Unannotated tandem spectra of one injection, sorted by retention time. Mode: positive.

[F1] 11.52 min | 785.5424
117.091 416
161.115 244
173.117 246
175.133 418
233.172 236
389.253 258
447.295 409
505.333 496
547.874 242
549.358 270
563.375 327
607.404 408
621.420 473
651.431 277
665.444 517
679.463 348
723.487 524
724.488 246
737.504 345
781.528 511
782.040 374
782.298 316
783.031 471
783.276 510
783.531 580
783.781 329
784.039 319
785.542 999

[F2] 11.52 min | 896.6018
115.073 234
117.090 313
157.105 146
241.142 192
477.303 128
497.317 208
505.336 128
562.370 135
593.382 199
607.403 132
651.419 126
665.444 162
695.454 165
710.462 135
781.537 154
811.543 142
825.549 145
860.321 157
860.582 152
893.402 132
893.608 279
893.651 145
893.881 244
894.125 189
894.371 232
894.629 134
894.862 360
896.607 999

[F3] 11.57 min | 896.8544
115.076 207
117.091 181
161.119 199
175.134 252
291.216 229
433.275 206
505.335 245
549.364 197
593.389 190
607.408 209
651.433 184
665.440 294
679.454 184
767.514 375
781.540 197
811.544 251
825.555 216
839.567 181
858.595 183
860.080 233
883.593 207
892.859 206
893.891 386
894.140 188
894.391 204
894.871 427
895.115 609
896.862 999

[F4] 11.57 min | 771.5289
157.105 294
161.115 517
175.131 661
176.138 345
219.159 276
409.265 260
433.283 311
446.291 302
447.292 350
491.320 302
505.332 707
540.363 273
549.360 419
561.359 274
607.400 552
621.418 471
651.421 301
656.940 266
665.443 684
679.457 647
723.481 318
724.494 302
737.498 259
766.535 274
767.517 297
768.524 290
769.539 325
771.532 999

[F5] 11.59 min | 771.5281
103.076 649
115.073 653
117.092 980
173.114 780
233.172 591
331.210 620
389.251 962
433.283 878
491.323 663
505.333 999
506.337 576
511.339 824
563.375 645
593.385 930
598.383 598
607.399 867
619.399 846
621.417 977
651.432 696
665.446 755
709.472 627
723.492 850
737.502 638
757.501 609
765.526 744
765.782 583
767.512 674
769.533 616

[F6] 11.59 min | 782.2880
117.090 704
161.119 360
173.118 496
175.133 642
389.250 452
433.276 448
491.321 538
504.330 368
505.333 575
549.358 810
563.375 821
569.376 358
607.402 888
608.407 430
621.418 694
651.427 465
665.446 999
666.447 323
679.461 696
680.459 702
709.470 387
723.486 868
724.485 497
737.500 485
761.765 315
767.514 310
779.803 325
780.336 460

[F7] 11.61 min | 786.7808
157.104 102
175.134 144
233.173 94
389.250 97
447.292 102
505.334 114
549.361 168
563.378 163
591.388 100
607.403 150
621.418 176
665.442 142
679.459 130
723.485 196
737.500 138
767.514 104
772.261 94
780.041 91
781.288 99
781.525 264
782.529 105
783.024 99
783.282 154
783.527 346
784.040 138
784.309 136
784.551 221
786.782 999

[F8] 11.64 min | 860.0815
117.091 91
161.117 108
175.132 114
208.135 65
433.278 70
491.323 65
505.337 67
549.360 90
563.378 80
593.387 73
607.407 94
621.420 77
649.431 81
651.429 78
665.444 164
709.474 87
767.512 100
781.530 110
823.303 82
823.554 85
853.597 74
857.096 130
857.352 173
857.602 141
857.863 166
858.107 137
858.344 244
860.084 999

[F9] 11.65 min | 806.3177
117.091 999
161.118 622
175.134 480
219.159 456
233.175 473
331.223 300
375.243 362
389.249 299
431.281 300
447.296 330
489.327 347
491.320 533
505.336 315
549.361 546
607.406 714
621.421 566
665.447 725
679.466 373
709.464 390
723.488 689
737.501 307
767.514 450
781.530 501
786.531 402
786.781 674
787.037 538
787.284 508
806.325 415

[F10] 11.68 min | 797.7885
117.092 86
175.134 69
186.125 73
233.176 109
389.251 82
395.252 68
433.279 86
447.290 78
491.319 74
505.334 99
549.362 120
563.376 97
593.386 81
607.404 121
621.416 139
651.428 92
665.446 171
679.461 161
709.474 81
723.486 141
725.498 68
735.482 74
737.501 71
792.537 71
795.059 72
795.306 102
795.555 124
797.789 999

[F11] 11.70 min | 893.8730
103.076 537
115.076 725
117.092 999
161.117 993
173.116 699
175.133 758
233.174 498
447.294 521
491.322 504
540.862 586
549.356 601
584.378 681
593.389 748
607.406 557
619.384 495
637.415 498
665.447 678
679.455 575
709.466 607
767.507 604
781.527 466
811.530 516
825.556 781
860.321 516
883.600 521
890.621 911
891.621 592
893.872 687

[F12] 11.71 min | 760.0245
115.076 600
157.122 303
175.134 399
186.123 279
389.253 279
445.278 279
447.295 483
460.296 356
491.322 367
505.337 691
506.342 339
511.835 368
540.353 278
549.361 723
563.377 591
607.402 770
621.418 636
622.427 337
626.915 291
651.427 300
665.442 588
679.458 618
709.468 300
723.486 598
737.503 508
757.761 408
758.014 404
760.024 999

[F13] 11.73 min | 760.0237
115.075 247
143.108 270
157.106 196
175.133 396
331.208 188
389.250 252
447.290 424
448.296 213
460.302 192
467.302 227
489.317 233
489.823 263
491.313 263
505.334 480
540.348 190
563.379 357
569.878 214
607.404 269
621.412 517
665.444 303
679.458 546
680.455 195
723.486 259
737.498 395
754.533 195
756.019 217
757.755 209
760.024 999

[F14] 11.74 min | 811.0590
117.090 195
175.132 285
389.249 174
460.298 177
491.321 160
549.357 312
563.377 203
607.401 446
608.396 190
621.414 229
651.428 206
665.440 223
709.468 302
723.486 255
767.513 164
781.527 228
797.544 191
798.288 162
807.552 267
807.808 171
808.045 283
808.304 163
808.547 667
808.795 868
809.045 999
809.298 470
809.547 491
811.062 364

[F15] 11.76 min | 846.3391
115.075 497
117.091 511
389.248 502
447.289 711
491.316 430
505.335 416
549.359 603
591.384 400
593.381 515
607.401 700
621.417 597
651.430 531
665.443 739
709.468 789
723.486 789
767.509 834
781.526 492
782.522 382
825.554 501
839.568 386
840.576 388
843.338 400
843.835 516
844.075 999
844.329 753
844.575 443
844.837 515
846.339 506

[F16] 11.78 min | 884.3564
103.076 336
161.116 288
173.118 187
175.132 175
447.297 252
491.322 177
549.362 212
563.375 205
607.399 305
651.429 239
665.440 206
666.442 222
709.472 284
710.473 177
753.497 189
767.509 247
781.527 237
825.556 214
826.560 202
848.828 172
869.575 170
880.598 207
881.601 324
881.844 240
882.106 254
882.345 263
882.618 320
884.359 999

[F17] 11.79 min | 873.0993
103.074 190
117.092 217
175.134 172
219.161 195
389.249 193
447.287 204
491.313 171
533.256 153
555.351 144
592.266 221
593.276 374
709.465 188
834.307 147
834.569 149
834.798 174
859.583 194
859.831 197
860.088 195
869.351 314
869.597 226
869.842 216
870.094 231
870.589 290
870.834 704
871.090 836
871.338 406
871.577 999
873.096 344

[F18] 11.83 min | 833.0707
115.076 616
117.090 633
157.121 676
173.119 443
175.131 742
179.112 473
219.159 635
433.271 564
447.290 461
491.318 400
503.326 438
505.335 504
526.344 445
563.373 688
593.381 457
619.406 569
621.417 685
635.420 407
651.427 461
665.445 999
680.466 445
695.461 500
709.465 519
723.493 578
767.518 519
781.527 599
811.534 466
833.070 901

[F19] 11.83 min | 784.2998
117.091 498
173.118 502
175.132 522
219.158 426
389.248 580
433.276 426
447.295 607
505.336 451
549.357 810
563.378 849
593.385 385
607.399 670
608.413 400
621.416 880
622.417 445
651.426 503
665.447 607
666.451 550
679.459 558
709.472 394
723.484 542
737.501 351
767.517 407
781.289 467
781.534 999
782.038 607
782.528 389
784.298 678

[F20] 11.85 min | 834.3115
115.076 140
117.090 211
175.131 282
179.115 150
375.242 152
389.252 126
447.292 183
491.318 124
505.337 142
549.361 214
563.380 226
593.387 129
607.400 302
621.418 116
651.428 148
665.437 186
666.453 155
679.456 215
709.470 130
723.490 191
767.515 149
781.526 211
825.549 114
831.572 129
831.831 129
832.342 127
832.577 124
834.316 999

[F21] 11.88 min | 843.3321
117.091 698
157.123 602
173.117 552
175.133 789
186.125 459
219.159 476
375.229 461
447.292 650
491.320 542
505.339 519
549.356 602
593.386 603
607.408 625
621.409 492
651.432 995
652.436 507
665.443 951
709.476 723
723.488 758
737.505 500
767.514 577
781.525 584
823.052 750
823.306 723
823.557 926
823.807 999
825.558 455
839.572 750

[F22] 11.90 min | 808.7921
99.079 163
117.090 357
175.133 277
233.173 281
313.200 171
447.291 222
491.319 223
505.332 247
549.359 222
563.376 404
569.372 206
591.389 164
607.401 433
608.404 195
621.417 333
651.431 219
665.443 413
666.449 214
679.463 317
709.470 242
723.485 343
737.497 215
767.511 238
781.530 357
782.532 167
795.541 183
806.564 238
808.797 999

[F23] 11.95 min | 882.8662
115.075 535
117.090 837
161.117 611
433.281 437
447.288 506
491.318 453
504.331 392
505.330 388
533.344 445
535.342 448
576.389 431
591.387 488
607.404 707
608.401 390
651.427 514
665.441 868
709.469 688
710.471 402
723.491 507
767.513 464
811.528 397
825.555 397
870.588 595
880.357 502
880.844 425
881.104 392
881.358 480
882.872 999

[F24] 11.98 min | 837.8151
115.074 158
117.089 149
161.115 160
175.129 190
219.159 141
447.286 179
491.318 249
535.345 146
593.390 132
621.409 152
767.509 203
797.527 144
798.035 152
823.055 392
823.118 150
823.301 715
823.552 514
823.803 357
824.047 266
833.321 141
833.569 195
834.059 548
834.310 756
834.560 999
834.811 596
835.062 357
835.314 308
837.812 281

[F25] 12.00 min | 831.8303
117.090 514
161.117 449
173.115 592
504.328 498
505.333 610
549.359 932
563.368 644
605.387 427
607.400 999
621.415 706
627.416 440
637.418 447
649.417 451
651.429 646
665.448 939
666.447 436
679.461 429
723.479 867
737.498 442
781.533 617
786.786 519
787.027 490
811.538 445
812.296 715
812.807 740
813.064 500
825.555 592
831.829 657

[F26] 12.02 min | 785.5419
117.091 187
175.134 184
447.292 282
491.320 159
505.329 326
547.357 189
549.361 222
563.379 179
569.880 153
607.403 277
621.419 359
665.441 370
666.450 151
679.464 236
680.459 155
709.469 180
723.487 251
724.489 186
737.503 161
767.518 154
780.051 167
781.528 369
782.527 183
783.026 192
783.277 353
783.524 260
783.778 200
785.542 999

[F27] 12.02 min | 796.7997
115.074 263
117.092 437
175.132 353
179.114 230
389.250 266
447.293 461
482.312 217
491.319 306
504.335 227
505.333 317
533.344 241
549.359 288
563.379 475
591.384 221
593.386 284
607.405 365
621.417 495
665.443 369
666.449 219
679.457 395
709.468 307
723.488 483
737.502 228
781.526 249
782.534 253
794.289 336
795.055 253
796.805 999

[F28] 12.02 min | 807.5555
117.091 656
161.118 571
173.117 569
175.132 627
219.159 455
233.173 730
389.250 999
447.294 869
460.293 457
491.316 709
505.335 635
549.362 604
563.382 714
607.401 945
621.420 610
665.443 612
679.460 571
709.480 529
723.488 906
737.506 569
738.502 463
767.513 478
781.533 976
786.779 612
787.036 736
787.284 617
805.827 569
807.564 759

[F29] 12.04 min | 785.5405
117.090 254
175.134 264
179.117 225
431.284 218
447.290 436
505.336 239
518.341 233
549.359 327
563.376 343
569.377 318
593.390 216
607.400 411
608.398 215
621.416 575
651.426 238
665.443 411
679.457 279
723.492 297
737.498 248
781.525 437
782.036 255
782.537 216
783.034 493
783.278 460
783.530 301
783.783 347
784.035 218
785.543 999

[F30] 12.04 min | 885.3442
147.099 76
161.117 104
175.130 71
491.315 97
563.375 92
593.385 71
607.403 86
608.403 87
621.416 83
651.430 104
665.447 113
709.475 78
710.465 91
723.484 100
753.490 77
767.514 69
781.523 103
870.837 95
881.612 90
881.857 73
882.088 100
882.350 98
882.605 121
882.858 106
883.117 137
883.363 134
883.612 87
885.347 999

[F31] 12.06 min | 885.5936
115.076 97
157.103 78
389.253 92
505.326 111
535.346 85
549.359 108
563.373 84
593.385 94
607.394 154
665.437 129
709.465 159
723.488 79
753.497 98
767.511 140
781.529 93
825.556 89
849.068 88
870.579 110
870.835 82
881.834 115
882.087 110
882.599 164
882.858 81
883.117 218
883.366 144
883.607 143
883.857 321
885.595 999

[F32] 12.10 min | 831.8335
115.073 531
117.091 564
161.116 705
173.117 408
175.135 661
194.125 482
389.249 410
447.294 504
460.305 405
491.320 511
505.331 574
563.381 493
607.405 685
651.427 580
665.446 670
679.461 681
709.466 764
723.492 744
724.490 405
781.526 538
786.781 672
812.048 715
812.304 999
812.554 773
812.803 497
825.556 553
829.063 439
831.836 784

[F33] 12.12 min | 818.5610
117.092 738
161.118 751
175.132 904
219.159 695
375.235 419
389.250 461
433.276 552
460.308 396
491.322 738
505.336 550
511.330 453
549.358 573
563.378 782
593.393 457
607.406 869
620.423 433
620.909 449
621.418 616
665.446 761
679.461 747
695.464 439
709.472 454
723.486 999
737.503 459
767.512 393
798.036 708
811.538 527
818.571 512

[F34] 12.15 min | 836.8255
147.102 113
175.135 200
417.262 119
447.294 122
491.319 120
505.339 156
549.354 141
563.384 122
607.398 189
608.405 122
665.447 136
723.487 120
753.503 123
797.546 153
823.061 258
823.304 367
823.559 330
823.808 191
824.063 127
833.075 183
833.329 239
833.580 214
833.823 173
834.064 697
834.313 842
834.570 999
834.818 686
835.063 422

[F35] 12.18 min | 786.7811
117.090 70
175.133 66
433.279 60
447.294 98
460.300 63
491.317 68
505.334 104
540.862 69
549.362 89
563.376 119
607.404 110
608.399 63
620.406 75
621.422 93
665.445 102
679.461 93
723.487 103
724.492 75
737.504 99
767.513 65
781.533 113
783.281 123
783.529 94
783.771 64
784.040 121
784.299 95
784.547 97
786.782 999

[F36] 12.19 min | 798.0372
117.093 150
175.133 123
186.121 112
313.198 121
389.249 136
433.278 95
447.294 118
491.317 124
505.331 134
511.835 125
549.362 111
563.378 195
598.397 96
607.404 132
608.410 127
621.418 168
651.429 131
663.444 96
666.440 101
709.468 108
723.487 163
781.537 159
792.542 112
795.308 95
795.544 114
796.073 103
796.300 214
798.040 999

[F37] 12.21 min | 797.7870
115.075 80
117.092 116
161.116 108
175.132 86
219.161 86
389.251 110
447.293 63
491.316 88
505.335 82
506.342 65
549.361 96
563.376 82
593.388 75
607.404 77
621.415 93
651.426 99
665.444 152
679.458 78
709.472 76
723.488 144
737.501 74
761.010 67
762.519 63
767.505 87
781.524 100
795.315 83
795.546 88
797.789 999

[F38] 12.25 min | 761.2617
215.146 78
233.174 85
402.254 80
431.279 75
438.280 83
447.293 125
489.315 97
491.318 98
505.331 102
511.340 75
547.374 79
549.360 107
563.376 177
607.402 112
621.417 146
626.404 76
651.433 76
665.443 111
679.461 135
680.465 76
709.469 98
723.490 122
737.502 97
755.782 76
757.743 84
758.520 75
758.704 76
761.262 999

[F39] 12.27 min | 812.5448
117.090 150
447.292 117
453.292 112
491.318 99
504.318 127
505.333 110
549.357 115
563.374 153
593.383 101
607.400 207
621.412 143
651.424 108
665.444 166
679.455 118
709.468 138
723.485 187
767.511 94
781.522 179
797.782 125
808.545 105
808.792 157
809.041 301
809.293 251
809.555 165
809.812 127
810.071 144
810.806 133
812.546 999

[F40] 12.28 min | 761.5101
115.075 111
117.091 109
157.099 124
175.130 148
219.163 105
233.175 93
389.254 92
447.292 123
503.330 90
505.331 87
518.326 94
540.352 100
549.362 88
599.394 102
607.403 140
621.418 88
622.422 98
665.435 121
679.456 216
709.464 88
723.484 141
738.497 103
755.544 102
758.797 116
759.557 106
759.770 298
759.923 94
761.512 999

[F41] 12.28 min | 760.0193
174.117 205
186.128 290
233.171 325
313.195 215
402.258 305
433.279 333
447.291 493
460.797 238
517.336 244
549.357 254
555.846 223
563.378 620
564.374 340
569.869 233
576.371 224
607.398 390
614.906 213
621.417 415
634.429 238
665.439 535
666.441 266
679.460 295
723.481 407
738.503 277
755.762 247
756.256 249
758.018 238
760.018 999

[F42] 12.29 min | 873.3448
115.075 213
175.135 334
389.249 200
491.312 212
562.369 202
563.367 231
591.387 205
593.271 296
607.394 266
651.425 228
709.467 269
723.481 319
782.523 204
811.531 223
825.547 263
834.313 213
834.559 215
859.824 542
860.327 406
869.591 338
870.345 224
870.578 613
870.832 945
871.087 999
871.334 797
871.572 567
871.836 233
873.348 448

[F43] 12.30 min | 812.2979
115.074 80
117.091 86
233.177 81
491.320 104
540.349 102
563.375 131
593.385 97
607.401 141
621.414 124
665.444 112
679.461 80
709.471 108
723.482 107
724.485 82
781.525 119
797.535 88
797.787 158
798.041 111
798.288 125
808.545 162
808.790 383
809.049 241
809.294 186
809.555 248
809.813 162
810.063 114
810.573 94
812.298 999

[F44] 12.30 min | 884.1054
97.064 302
115.075 223
117.091 185
175.131 151
213.153 172
233.173 178
433.275 160
491.316 230
505.334 184
607.404 142
621.412 171
651.431 202
665.440 196
695.449 152
709.470 166
723.484 223
781.523 162
811.542 208
825.554 152
826.556 156
849.081 191
869.576 159
870.591 189
871.088 145
881.837 244
882.104 195
882.356 276
884.106 999

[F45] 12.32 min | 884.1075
115.076 187
117.091 150
375.230 248
447.292 212
482.322 156
533.355 145
555.861 147
561.356 148
563.375 172
584.384 160
607.407 208
613.394 156
621.416 142
651.427 166
665.444 231
695.453 169
700.465 166
709.474 200
723.493 209
737.500 152
767.513 227
781.522 153
869.585 158
880.345 144
881.593 245
881.848 167
882.097 326
884.106 999

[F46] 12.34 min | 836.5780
115.075 134
117.090 156
175.132 166
375.241 97
424.274 84
491.319 114
651.426 88
665.443 148
706.481 78
709.469 90
723.494 123
797.538 88
823.058 148
823.307 293
823.553 268
823.808 100
824.053 131
832.828 82
833.079 84
833.321 122
833.577 137
833.827 132
834.064 395
834.313 569
834.565 999
834.816 363
835.065 376
836.572 81

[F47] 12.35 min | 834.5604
103.077 132
117.093 177
173.116 110
175.133 163
233.174 98
389.251 99
431.285 109
491.317 167
505.335 142
549.363 307
555.364 93
563.377 169
598.391 115
607.403 202
613.405 95
621.413 113
665.446 172
679.457 201
709.475 142
723.481 207
767.508 124
797.783 98
825.558 149
829.305 104
832.326 132
832.572 94
832.816 326
834.566 999

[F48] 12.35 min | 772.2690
115.076 123
117.090 168
175.135 131
233.175 135
375.235 115
389.248 149
433.272 135
434.284 116
447.292 281
504.326 135
505.338 230
549.360 156
563.377 189
569.381 149
576.383 145
607.403 156
621.419 235
634.427 132
665.449 183
666.448 143
680.473 121
737.498 180
738.516 143
767.513 125
768.528 129
770.033 160
770.532 125
772.271 999

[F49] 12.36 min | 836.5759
115.075 175
173.117 167
219.161 141
491.320 171
549.359 214
562.361 137
563.372 126
651.423 152
710.481 128
723.494 145
768.507 150
781.524 173
797.780 132
811.530 144
823.048 214
823.303 475
823.547 388
823.804 315
833.073 194
833.316 323
833.575 167
833.819 192
834.061 525
834.310 999
834.439 143
834.565 814
834.815 716
835.067 480

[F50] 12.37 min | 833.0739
175.133 494
389.250 336
447.293 451
491.319 371
505.342 336
533.345 592
535.346 409
547.875 371
549.360 488
570.373 336
599.387 379
607.405 872
619.406 375
651.428 528
665.445 925
679.455 663
723.489 576
724.490 353
737.504 459
781.529 401
812.303 598
812.557 741
812.809 794
829.065 411
830.804 387
831.072 342
831.562 359
833.073 999

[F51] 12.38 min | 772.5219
117.092 202
173.121 150
175.134 203
186.125 156
233.177 174
291.215 251
389.254 195
447.293 228
482.310 156
489.322 150
491.323 234
505.331 218
518.340 167
549.368 182
563.374 250
604.414 163
607.403 223
620.406 153
621.414 187
656.438 198
665.445 171
679.459 229
723.497 259
737.507 248
769.802 155
770.530 164
770.784 168
772.525 999

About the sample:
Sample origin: Cyanobacteria
Instrument: maXis
Study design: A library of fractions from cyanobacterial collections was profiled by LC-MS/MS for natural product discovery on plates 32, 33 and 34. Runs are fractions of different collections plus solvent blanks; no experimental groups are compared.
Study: Cyanobacteria Plate 32 33 34
